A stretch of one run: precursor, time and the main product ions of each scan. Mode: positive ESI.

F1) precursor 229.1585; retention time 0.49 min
70.0723 25
96.0859 6
100.0807 10
110.0769 5
112.0553 5
114.0613 9
114.0975 7
116.0760 13
124.0802 4
131.0239 10
135.0938 9
142.0908 100
143.0939 7
149.0333 7
149.1115 7
159.0175 5
161.0347 4
177.0293 6
196.0639 11
205.0227 6
227.1439 17
229.1579 85

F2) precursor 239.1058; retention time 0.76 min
84.0870 19
86.1023 9
91.0594 9
95.0562 7
98.9803 4
110.0742 8
114.0578 4
116.0498 4
116.0748 5
118.0718 9
119.0534 21
121.0697 4
123.0481 22
130.0909 8
136.0801 100
146.0632 9
146.1034 4
147.0499 19
147.1172 5
150.0582 4
162.0590 32
165.0588 30

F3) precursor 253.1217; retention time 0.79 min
84.0863 6
86.1025 4
110.0378 4
110.0758 10
118.0672 4
119.0548 5
120.0849 15
123.0495 9
129.1043 3
134.0624 4
136.0422 3
136.0794 25
137.0504 100
138.0485 5
139.0552 3
147.0489 5
158.9998 3
162.0621 5
165.0587 13
182.0837 4
193.0633 3
234.9549 13

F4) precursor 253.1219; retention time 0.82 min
84.0878 4
91.0602 4
110.0393 3
110.0758 8
117.0613 2
119.0516 5
120.0858 13
123.0493 8
130.0894 2
132.9630 3
136.0805 15
137.0502 100
138.0512 4
147.0474 3
156.0804 3
162.0606 5
163.0526 3
165.0599 4
195.1174 3
198.9337 3
216.9429 3
234.9557 14

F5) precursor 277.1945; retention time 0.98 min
70.0727 12
84.0857 5
107.0528 14
110.0768 4
120.0678 5
120.0876 6
130.0551 8
133.0374 7
141.1038 5
149.1084 4
151.1283 8
152.9578 6
159.0342 5
198.9365 15
206.1223 23
216.9436 20
217.9471 5
234.9551 100
235.1819 9
235.9542 8
236.9570 5
252.9670 25

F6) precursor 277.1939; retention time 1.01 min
70.0713 9
72.0872 5
84.0880 7
107.0530 15
110.0775 6
126.0624 5
130.0894 6
151.1288 5
162.0624 5
169.9342 7
175.1150 5
198.9328 6
206.1222 19
212.1269 5
213.9301 6
216.9438 21
234.9549 100
235.1840 16
235.9542 15
236.9581 7
252.9646 26

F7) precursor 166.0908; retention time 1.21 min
77.0458 3
79.0602 3
84.9648 12
91.0601 7
93.0758 7
95.0549 5
102.0518 2
102.9766 1
103.0595 79
104.0626 4
105.0495 13
105.0767 2
107.0555 3
116.0541 2
117.0631 3
118.0701 4
119.0777 2
120.0856 100
121.0884 6

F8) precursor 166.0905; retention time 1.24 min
77.0425 2
79.0591 4
84.9654 15
91.0591 6
93.0747 8
95.0541 5
102.0555 1
103.0595 71
104.0626 6
105.0494 14
107.0543 1
117.0609 4
118.0691 3
119.0788 2
120.0859 100
121.0890 7
124.9793 2
128.0532 4
129.0509 1
133.9839 2
142.9907 2
145.0569 2

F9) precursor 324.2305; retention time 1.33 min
110.0768 7
120.0849 11
132.0847 8
136.0821 7
137.0639 60
138.0689 8
178.0905 5
222.0065 5
236.1324 100
237.1332 15
307.2074 13

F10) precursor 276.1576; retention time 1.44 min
84.0518 4
86.1025 11
119.0560 3
120.0849 3
130.0899 3
132.1058 4
136.0803 12
169.9369 5
180.0526 3
192.0590 3
198.9332 14
213.9247 6
216.9459 21
234.9553 100
235.9575 5
236.0164 3
236.9514 4
252.9645 19
254.0288 5

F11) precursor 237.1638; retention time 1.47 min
72.0867 19
103.0593 7
107.0544 100
108.0582 10
120.0846 25
136.0789 5
137.0674 7
149.0606 6
167.9186 8
169.9377 12
183.9164 10
185.9337 6
198.9337 19
201.9242 10
203.9387 8
204.9521 5
216.9453 19
220.1362 27
234.9545 83

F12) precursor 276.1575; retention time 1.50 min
86.1014 16
91.0602 8
98.9768 5
116.0781 5
119.0544 5
120.0859 5
132.1065 13
136.0815 25
143.1220 9
164.0297 6
189.1269 6
198.9355 13
213.9290 5
216.9450 23
230.9338 4
234.9560 100
235.9542 11
252.9638 25

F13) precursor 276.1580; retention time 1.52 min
70.0723 6
84.0863 7
86.1021 12
91.0601 11
107.0544 5
116.0724 7
119.0535 8
120.0839 8
132.1070 23
136.0793 23
143.1229 16
189.1266 6
198.9342 22
201.9258 6
203.9415 5
216.9439 29
217.9479 5
234.9553 100
235.9551 8
236.9520 11
248.9411 6
252.9646 26

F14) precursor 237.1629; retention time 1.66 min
72.0881 12
74.0668 3
107.0541 100
108.0584 6
120.0857 4
121.0679 4
149.0648 6
167.9215 4
168.9300 3
169.9378 6
174.9916 5
183.9146 4
185.9297 4
186.9380 4
198.9357 10
203.9422 6
204.9468 3
213.9248 3
216.9445 10
218.9365 6
220.1378 26
234.9545 44

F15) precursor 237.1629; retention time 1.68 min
72.0871 14
84.9649 2
105.0481 3
107.0538 100
108.0583 5
121.0698 8
131.0081 3
149.0647 7
168.9778 4
169.9386 4
174.9893 4
183.9129 4
185.9305 4
186.9400 3
198.9351 8
201.9254 4
203.9421 6
213.9271 3
216.9422 8
217.9400 3
220.1358 20
234.9548 39

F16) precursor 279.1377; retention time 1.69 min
84.0848 4
91.0597 19
103.0581 5
116.0756 21
119.0549 16
120.0861 6
123.0862 5
132.1047 4
134.0652 6
136.0806 100
137.0827 4
147.0496 4
161.0169 4
168.9327 5
169.9341 3
183.9175 6
186.9394 6
201.9266 4
234.9532 5
235.1476 11
235.9557 7
236.9525 6

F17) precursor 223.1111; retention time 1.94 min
84.9660 6
107.0662 19
108.0734 45
120.0859 100
121.0891 12
131.0535 6
166.0902 9
169.0701 6
174.9872 13
176.9830 8
185.0863 47
186.0947 42
221.0611 7

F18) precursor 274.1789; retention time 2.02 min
72.0882 5
86.1036 4
110.0754 8
129.1084 12
136.0786 4
152.9678 5
166.9830 7
184.9946 4
198.9331 18
212.9372 4
216.9436 15
234.9553 100
235.9557 5
252.9648 13
261.9208 4

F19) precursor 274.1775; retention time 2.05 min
110.0771 12
129.1067 17
138.9915 5
146.0665 5
152.9673 5
166.9816 9
170.9698 5
184.9923 6
198.9343 20
198.9788 8
216.9454 25
234.9546 100
235.9479 5
252.9662 36
257.9695 6

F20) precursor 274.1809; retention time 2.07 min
70.0719 4
72.0876 6
110.0772 5
129.1063 12
136.0832 5
166.9822 10
184.9948 6
198.9362 18
213.9266 6
216.9444 17
234.9552 100
235.9532 6
248.9445 4
252.9647 23

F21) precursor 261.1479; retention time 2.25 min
84.0498 100
84.0860 5
85.0543 4
86.1023 72
102.0601 3
120.0852 7
130.0545 20
130.0903 4
132.1061 14
142.0547 12
146.0650 5
152.1108 4
169.0901 6
170.1230 11
197.1328 5
198.1170 23
213.0094 5
231.0216 7
234.9533 8
244.1193 8
244.9404 5
252.9685 4

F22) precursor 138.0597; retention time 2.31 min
78.0399 32
79.0471 32
96.0497 27
106.0358 4
108.0528 7
124.0438 10
138.0593 100

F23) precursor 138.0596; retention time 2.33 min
78.0397 42
79.0479 27
80.0539 6
96.0502 24
97.0527 2
106.0327 3
108.0491 13
109.0556 4
110.0639 3
111.0370 3
124.0426 13
136.0444 3
138.0595 100

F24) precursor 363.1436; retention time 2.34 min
72.0883 5
86.0419 11
86.1027 9
110.0788 5
113.0755 5
120.0856 5
121.1069 4
130.0912 5
132.1074 5
150.0605 6
159.0876 5
176.0771 4
181.0542 4
219.0799 5
233.0948 4
235.0869 7
260.1045 29
261.1081 8
278.1159 37
304.0959 100
305.0992 14
337.2128 4

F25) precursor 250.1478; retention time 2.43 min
70.0709 8
74.0689 5
84.0862 9
107.0542 17
110.0752 17
122.0378 6
123.0472 8
130.0942 7
137.0647 100
138.0665 17
146.0629 7
158.0981 7
162.0610 9
174.9949 7
175.1238 10
179.0742 15
234.9554 34

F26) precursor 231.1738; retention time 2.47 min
69.0763 3
70.0716 22
71.0753 3
72.0873 60
84.0854 4
86.1021 73
110.0765 2
116.0754 100
117.0792 6
130.0908 3
132.1065 6
144.1054 4
158.0900 2
185.0749 3

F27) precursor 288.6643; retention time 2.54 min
70.0717 20
72.0874 10
84.0517 7
84.0868 20
86.1015 12
107.0534 27
110.0759 16
112.0890 8
120.0858 100
129.1079 20
130.0685 12
130.0909 32
132.1057 5
136.0804 16
147.1168 21
156.0812 16
172.0796 9
175.1203 7
180.9997 8
191.1226 8
226.1582 11
244.1695 40

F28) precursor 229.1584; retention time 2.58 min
69.0753 1
70.0719 28
71.0757 1
72.0874 15
84.0871 4
86.1021 49
91.0607 2
105.0736 1
107.0547 2
110.0760 4
116.0756 100
117.0745 2
118.0733 1
120.0861 2
123.0508 2
129.1061 1
130.0911 3
141.1041 1
149.0620 3
166.0630 2
182.0665 1
188.0632 1

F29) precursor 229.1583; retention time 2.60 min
70.0717 27
71.0742 1
72.0869 9
84.0522 1
84.0858 6
86.1022 51
107.0546 2
110.0773 4
116.0754 100
117.0782 5
118.0772 2
120.0871 3
121.0837 2
122.0359 2
123.0486 2
124.0790 2
129.1072 2
130.0887 1
176.9899 1
185.0304 1
185.9720 2
201.0484 2

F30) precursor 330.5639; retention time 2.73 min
134.0651 3
144.0489 5
162.0594 100
163.0627 9
174.0274 2
190.0537 5
192.0368 4
202.0213 9
208.0636 5
210.0482 8
218.0179 2
220.0319 9
228.0576 5
236.0284 3
238.0419 13
246.0115 8
254.0375 6
256.0528 12
264.0215 19
282.0318 37
283.0351 4
300.0428 5

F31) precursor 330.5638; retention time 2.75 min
134.0647 4
144.0488 5
162.0594 100
163.0627 10
174.0263 3
190.0539 5
192.0369 5
202.0218 7
208.0636 3
210.0477 8
218.0163 2
220.0323 8
228.0573 5
236.0273 4
238.0421 13
246.0105 8
254.0370 6
256.0522 12
264.0215 19
282.0318 33
283.0353 4
300.0426 5

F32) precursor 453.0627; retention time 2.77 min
86.1021 9
110.0771 8
129.1074 7
156.0802 5
162.0595 28
202.0203 6
208.0655 5
209.1450 5
220.0329 7
230.0446 7
237.1353 5
238.0426 14
245.1888 13
246.0124 23
256.0509 13
264.0223 47
265.0221 4
273.0256 5
282.0315 100
283.0352 12
300.0409 17
453.0626 11

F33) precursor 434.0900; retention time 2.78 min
86.1026 2
120.0855 3
162.0595 58
163.0629 6
175.1243 2
190.0545 11
191.0737 3
202.0211 1
208.0642 12
220.0312 2
230.0462 100
231.0487 5
236.0437 2
238.0413 3
246.0111 6
256.0519 4
264.0217 14
265.0241 2
271.2159 2
282.0317 34
283.0351 5
300.0425 5

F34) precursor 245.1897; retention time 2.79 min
84.0870 5
86.1023 43
87.1045 3
116.0548 9
120.0861 7
134.0648 11
136.0813 3
144.0490 15
162.0597 100
163.0632 4
174.0278 9
190.0219 4
192.0380 9
202.0229 13
208.0313 5
210.0484 18
218.0175 6
220.0314 18
226.0438 5
228.0562 9
236.0275 8
238.0428 19

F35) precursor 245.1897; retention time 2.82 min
69.0759 7
84.0862 12
86.1022 100
87.1060 7
110.0777 5
120.0856 7
121.0336 5
130.0910 6
132.1064 6
134.0664 9
144.0486 9
155.1210 12
162.0595 57
192.0349 9
202.0239 7
208.0327 5
209.1011 7
210.0480 14
220.0320 11
228.0578 8
236.0269 9
238.0422 10

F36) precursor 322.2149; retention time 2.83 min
84.0862 4
86.1032 6
110.0763 6
120.0853 5
130.0725 5
136.0811 5
144.0848 9
146.0661 11
151.1281 45
152.1315 7
159.0970 10
162.0595 7
188.0753 13
206.1252 6
234.1996 5
235.1850 19
276.2109 12
278.2267 48
279.2326 6
280.1709 5
280.2048 20
322.2155 100

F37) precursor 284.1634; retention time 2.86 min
72.0863 11
84.0871 25
86.1021 21
110.0759 25
116.0774 10
120.0859 100
121.0884 11
129.1088 11
130.0913 25
143.1235 22
144.0860 17
147.1166 14
156.0737 11
159.0974 19
159.1177 28
162.0599 16
162.0945 13
171.0951 14
186.1064 13
207.1165 15
214.1012 44
282.0324 15

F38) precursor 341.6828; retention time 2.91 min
86.1024 25
102.0598 5
110.0763 100
111.0790 6
122.0768 4
141.1079 5
159.0814 5
162.0599 15
166.0673 5
167.0749 13
207.0914 7
221.1069 7
235.0847 4
249.1030 9
252.1135 10
253.0962 7
267.1093 6
270.1228 4
280.1556 4
288.1114 5
306.1218 12
324.1332 16

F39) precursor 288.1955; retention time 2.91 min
70.0719 26
72.0868 32
86.1025 89
87.1038 9
110.0753 13
116.0761 60
120.0850 47
121.0897 9
129.1075 60
130.0920 16
132.1067 12
143.1225 100
156.0848 13
157.0985 8
162.0586 11
175.1231 13
183.0947 9
206.1238 8
217.1081 14
238.0444 9
256.0539 7
282.0326 9

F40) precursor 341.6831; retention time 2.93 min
83.0649 4
86.1026 29
95.0666 4
102.0608 4
110.0763 100
111.0788 6
116.0765 4
120.0858 3
122.0762 4
159.0814 5
162.0596 16
166.0899 4
167.0751 11
207.0929 8
221.1073 9
235.0874 4
249.1021 5
252.1123 7
253.0982 7
267.1135 6
306.1234 11
324.1333 9

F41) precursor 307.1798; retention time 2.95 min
70.0720 100
84.0505 11
86.1016 12
110.0755 35
112.0919 70
120.0859 12
128.0740 10
130.0698 15
130.0942 9
136.0800 10
137.0648 30
156.0835 13
170.1023 10
175.1246 17
176.0848 10
203.0380 10
221.1102 10
239.1167 9
267.1111 8
272.1772 9
305.1594 22
307.1799 24

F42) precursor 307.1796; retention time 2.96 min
70.0718 100
84.0501 9
84.0871 12
86.1018 24
110.0760 26
112.0919 85
120.0857 11
128.0738 13
130.0913 9
136.0826 9
137.0654 34
156.0840 9
159.0960 8
162.0613 8
170.1026 8
175.1241 16
188.0755 8
203.0373 13
221.0476 13
272.1732 13
305.1595 9
307.1801 18

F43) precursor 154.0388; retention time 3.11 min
101.0473 4
102.0516 7
104.0551 9
105.0528 4
117.0616 13
128.0546 63
129.0329 6
129.0620 100
130.0689 20
131.0723 4
132.0482 26
133.0560 11
144.0518 8
145.0565 9
146.0647 45

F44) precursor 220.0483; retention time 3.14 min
91.0618 5
95.0562 4
107.0541 6
118.0719 6
120.0869 6
121.0708 5
128.0534 36
129.0543 6
130.0705 8
132.0484 15
145.0554 6
146.0648 100
147.0650 7
150.0611 4
156.0605 9
157.0705 4
174.0274 5
184.0124 12
186.0272 8
202.0221 33
203.0255 5
204.0375 8

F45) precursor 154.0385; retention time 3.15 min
102.0513 9
104.0532 5
105.0500 7
116.0538 6
117.0616 10
128.0533 55
129.0368 9
129.0623 100
130.0691 26
132.0497 39
133.0562 15
144.0496 8
145.0562 8
146.0633 38
147.0652 5

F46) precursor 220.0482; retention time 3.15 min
103.0564 5
107.0541 6
110.0760 5
117.0609 8
118.0710 10
120.0862 8
128.0552 25
129.0618 12
130.0690 16
132.0504 12
145.0224 5
145.0601 11
146.0654 100
147.0674 13
156.0597 8
159.0931 6
160.0813 16
162.0610 5
178.0542 5
184.0115 16
202.0211 23
204.0382 10

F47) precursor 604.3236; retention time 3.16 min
72.0879 8
205.1382 8
206.1219 46
207.1248 7
220.1357 6
223.1470 5
276.2108 16
277.1952 11
294.2211 12
368.1729 15
410.1168 19
411.1226 5
416.1349 21
425.2457 10
438.2622 9
439.2504 6
442.2724 100
443.2753 30
444.2807 5
456.2722 5
587.2966 6
604.3237 64

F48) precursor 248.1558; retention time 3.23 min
84.0866 14
91.0599 10
103.0597 6
104.0671 7
107.0544 13
112.1171 22
113.0761 12
119.0538 9
120.0620 9
129.1432 5
131.0542 12
155.1226 60
156.1255 4
179.0894 7
182.0769 8
197.1002 5
207.0841 7
210.0716 15
211.0783 5
225.0949 100
226.0976 13
229.2063 4

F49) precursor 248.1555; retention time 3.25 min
84.0865 16
91.0598 12
103.0594 7
104.0671 7
107.0543 12
112.1170 23
113.0760 13
119.0541 8
120.0617 10
131.0544 12
155.1224 60
156.1254 5
178.0826 4
179.0888 7
181.0692 4
182.0764 8
197.0996 5
207.0844 7
210.0711 17
211.0767 5
225.0947 100
226.0975 12

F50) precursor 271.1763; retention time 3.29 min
84.0865 14
103.0603 4
107.0542 100
108.0577 7
112.1168 41
113.0751 11
121.0693 11
129.1429 7
133.0691 5
134.0770 5
135.0487 21
148.0564 7
149.0646 4
150.0715 50
151.0765 9
155.1225 52
163.0799 23
165.0953 23
191.0738 40
206.1207 12
223.0319 4
229.2052 5

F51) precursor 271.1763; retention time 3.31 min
84.0864 18
107.0544 100
108.0576 6
112.1170 35
113.0758 10
121.0691 10
129.1436 6
133.0690 4
134.0775 5
135.0485 16
148.0558 8
149.0640 5
150.0716 48
151.0781 9
155.1227 48
163.0796 20
165.0948 19
191.0744 36
192.0777 5
206.1208 10
223.0320 6
241.0419 4

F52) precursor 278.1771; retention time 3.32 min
72.0879 11
86.1019 24
103.0592 8
107.0543 45
114.1061 20
120.0856 31
131.0547 17
131.1337 36
147.0488 18
157.1147 9
162.0593 15
175.0380 27
191.0325 8
193.0479 100
194.0506 9
199.1192 7
209.0421 40
225.0948 37
234.9545 12
237.0361 17
260.1320 8
267.1044 8

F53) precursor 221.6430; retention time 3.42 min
72.0877 3
92.0553 2
100.0821 1
105.0497 2
106.0708 1
107.0546 68
108.0576 5
116.0547 7
121.0698 3
134.0650 13
144.0492 18
145.0523 1
148.0439 6
149.0643 2
162.0596 100
163.0631 8
206.1218 13

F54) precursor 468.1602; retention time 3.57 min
86.1020 6
107.0540 8
120.0855 6
136.0807 5
137.0642 15
147.0478 6
159.0972 5
177.0582 16
205.1368 4
206.1213 100
207.1242 5
220.1387 5
235.1480 5
236.1316 34
250.1470 14
277.1941 9
279.1717 5
294.2209 7
307.2045 6
324.2305 8
455.2556 39
468.1579 41

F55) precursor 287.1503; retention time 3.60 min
84.0868 3
86.1038 5
92.0555 14
98.9804 3
107.0539 8
108.0497 15
110.0757 8
120.0864 12
133.1069 3
146.0605 4
147.1198 3
156.0163 11
156.0777 3
159.0948 5
165.0978 3
185.1003 3
200.0446 3
206.1217 8
213.1103 3
215.1286 65
216.1353 6
287.1499 100

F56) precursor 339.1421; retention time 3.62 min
70.0702 12
84.0873 12
86.1024 25
116.0747 24
120.0855 100
121.0894 23
143.1230 15
171.0857 14
172.0314 16
177.1085 12
178.1097 11
190.0427 30
205.0910 11
208.0526 21
228.1048 25
244.1007 26
245.1085 48
251.1098 27
253.1036 17
254.1127 36
257.1069 18
329.0832 13

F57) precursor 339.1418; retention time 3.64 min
70.0711 27
86.1027 40
116.0749 42
120.0855 100
121.0890 25
143.1225 56
154.0210 18
172.0319 42
190.0425 19
205.0925 18
208.0530 31
228.1061 29
236.1051 17
244.1024 25
245.1086 67
251.1083 21
253.1003 20
254.1137 69
257.1107 27
262.1118 16
319.1015 38
329.0839 23

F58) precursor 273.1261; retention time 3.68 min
84.0863 25
98.9788 10
107.0562 7
110.0762 7
120.0833 6
130.0711 10
147.9904 5
159.0037 5
160.0562 5
162.0594 100
163.0662 6
184.0833 5
191.0723 5
201.0590 8
216.9442 6
234.9520 10
273.1294 22

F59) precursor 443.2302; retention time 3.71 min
70.0711 19
86.1029 40
107.0550 14
114.1070 18
120.0859 43
147.0487 36
159.0974 25
169.1364 18
173.1316 30
185.1687 14
187.1475 27
204.1080 15
206.1221 100
207.1254 15
215.1421 41
225.0945 38
229.1580 96
270.1297 15
276.2142 15
277.1959 18
441.2179 22
443.2318 28

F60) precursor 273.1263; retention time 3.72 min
84.0870 40
107.0543 13
107.0888 7
110.0750 11
117.0391 6
120.0849 7
130.0689 11
133.1117 7
138.0506 5
144.0496 11
144.0851 8
147.1213 8
150.0731 7
162.0603 100
163.0593 13
166.0389 6
176.0656 6
183.1227 6
201.0594 7
216.9444 6
234.9554 18
273.1230 20

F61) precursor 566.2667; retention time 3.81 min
86.1022 23
110.0771 21
120.0857 13
130.0700 100
131.0719 9
132.0840 10
132.1067 16
136.0807 11
159.0966 97
160.0990 16
162.0788 10
187.0901 9
212.1069 21
233.1526 28
234.1370 18
235.1230 42
272.1783 16
275.1617 9
278.1174 9
331.1526 31
349.1630 9
512.2280 9

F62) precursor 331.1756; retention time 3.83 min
86.1037 4
109.1057 3
110.0772 5
119.0901 4
120.0878 4
130.0709 3
137.0993 3
146.0684 4
157.1369 3
160.0897 3
161.0716 3
175.1174 3
185.1369 3
187.0798 3
243.1056 3
251.1843 4
259.1553 98
260.1596 10
269.1951 7
273.1730 4
287.2045 3
331.1761 100

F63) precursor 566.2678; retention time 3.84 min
70.0719 14
110.0768 32
116.0751 21
120.0860 32
130.0700 100
132.1067 20
136.0811 21
156.0794 19
159.0964 100
160.1014 18
162.0806 23
212.1061 37
233.1522 38
234.1381 25
235.1221 36
263.1421 20
272.1760 16
275.1607 16
303.1581 17
331.1520 25
383.1129 14
484.3034 17

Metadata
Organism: Mus musculus
Mass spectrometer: impact
Sample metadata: method: LC-MS C18 positive ESI, maXis Impact; time: day 28 post-infection; treatment: uninfected control; latitude and longitude as deposited: 32.84 N, 117.26 W; health: healthy; extract: 50% methanol; infection phase: post; material: feces
